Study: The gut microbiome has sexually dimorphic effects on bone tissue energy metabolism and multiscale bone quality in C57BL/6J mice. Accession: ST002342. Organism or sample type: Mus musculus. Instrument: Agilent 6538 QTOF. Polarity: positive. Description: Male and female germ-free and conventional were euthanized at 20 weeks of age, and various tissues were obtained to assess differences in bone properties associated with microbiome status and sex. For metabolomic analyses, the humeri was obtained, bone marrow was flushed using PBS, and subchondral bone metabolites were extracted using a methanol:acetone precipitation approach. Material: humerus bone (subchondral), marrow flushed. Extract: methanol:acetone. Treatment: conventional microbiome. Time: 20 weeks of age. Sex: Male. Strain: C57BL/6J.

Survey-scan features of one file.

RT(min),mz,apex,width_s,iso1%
11.40,132.099,2.1e3,143,-
11.40,126.124,1.6e3,11,-
11.40,110.974,1.5e3,33,-
11.43,184.883,3.5e3,227,-
11.43,162.916,1.9e3,76,-
11.45,128.960,1.3e3,11,-
11.47,143.995,2.8e3,95,-
11.47,126.097,1.3e3,15,-
11.49,112.046,1.8e3,22,-
11.49,128.948,1.5e3,37,-
11.49,116.069,1.1e3,16,-
11.52,229.080,1.7e3,12,-
11.52,121.086,1.3e3,20,-
11.52,124.986,9.9e2,7,-
11.54,217.097,3.7e3,41,-
11.54,305.148,2.0e3,22,-
11.56,110.970,1.3e3,31,-
11.56,243.936,1.2e3,10,-
11.58,137.106,4.0e3,53,-
11.58,301.134,1.2e3,16,-
11.63,262.918,1.5e3,64,-
11.63,136.069,1.4e3,26,-
11.63,158.972,1.3e3,8,-
11.63,110.056,1.2e3,10,-
11.63,220.932,1.2e3,18,-
11.63,160.176,1.2e3,11,-
11.63,100.074,9.9e2,30,-
11.68,124.152,2.4e3,159,-
11.68,135.001,1.2e3,16,-
11.70,217.103,3.4e3,42,-
11.70,130.155,1.4e3,25,-
11.70,116.928,1.4e3,41,-
11.70,139.121,1.4e3,12,-
11.70,245.095,1.2e3,22,-
11.70,116.947,1.1e3,10,-
11.70,241.882,1.1e3,10,-
11.74,134.891,1.9e3,30,-
11.74,163.966,1.1e3,23,-
11.77,105.940,1.2e3,10,-
11.77,198.121,1.2e3,33,-
11.77,193.923,1.1e3,15,-
11.77,193.991,1.1e3,20,-
11.79,256.902,1.2e3,19,-
11.79,166.133,1.1e3,11,-
11.79,139.117,1.1e3,11,-
11.81,241.877,1.7e3,38,-
11.81,121.086,1.6e3,30,-
11.83,113.939,1.6e3,37,-
11.83,175.118,1.3e3,26,-
11.83,289.119,1.0e3,11,-
11.86,220.875,1.7e3,11,-
11.86,226.152,1.6e3,44,-
11.86,285.276,1.6e3,19,-
11.86,111.965,1.1e3,8,-
11.88,111.943,2.3e3,26,-
11.90,186.105,1.9e3,33,-
11.90,204.889,1.6e3,20,-
11.90,124.160,1.0e3,10,-
11.90,197.915,8.9e2,12,-
11.92,102.127,2.3e3,23,-
11.95,305.154,1.7e3,11,-
11.97,128.956,1.4e3,19,-
11.97,123.154,1.1e3,41,-
11.99,137.102,3.7e3,22,-
11.99,124.148,2.4e3,14,-
11.99,102.053,1.5e3,60,-
11.99,106.062,1.3e3,12,-
12.02,139.104,1.8e3,11,-
12.02,213.886,1.8e3,27,-
12.02,126.019,1.3e3,16,-
12.02,245.095,1.2e3,18,-
12.02,305.148,1.2e3,10,-
12.04,124.229,8.1e2,11,-
12.06,212.135,1.5e3,14,-
12.08,137.958,3.0e3,12,-
12.08,126.961,2.1e3,18,-
12.11,166.128,1.4e3,18,-
12.11,126.089,9.8e2,16,-
12.11,133.072,8.6e2,10,-
12.15,217.097,3.3e3,35,-
12.17,114.914,2.2e3,60,-
12.17,201.883,1.4e3,41,-
12.17,157.886,9.5e2,7,-
12.20,152.901,2.1e3,14,-
12.20,353.263,1.4e3,14,-
12.20,289.119,1.2e3,25,-
12.20,141.933,1.1e3,10,-
12.27,100.074,1.1e3,22,-
12.29,226.948,2.4e3,33,-
12.29,170.087,1.3e3,56,-
12.29,126.062,1.1e3,25,-
12.29,215.119,8.8e2,15,-
12.29,1521.953,8.7e2,44,-
12.31,137.106,3.6e3,34,-
12.31,111.940,2.3e3,41,-
12.31,139.100,1.3e3,14,-
12.31,124.986,7.8e2,19,-
12.33,130.084,1.3e3,7,-
12.33,220.875,1.2e3,30,-
12.33,226.152,1.1e3,23,-
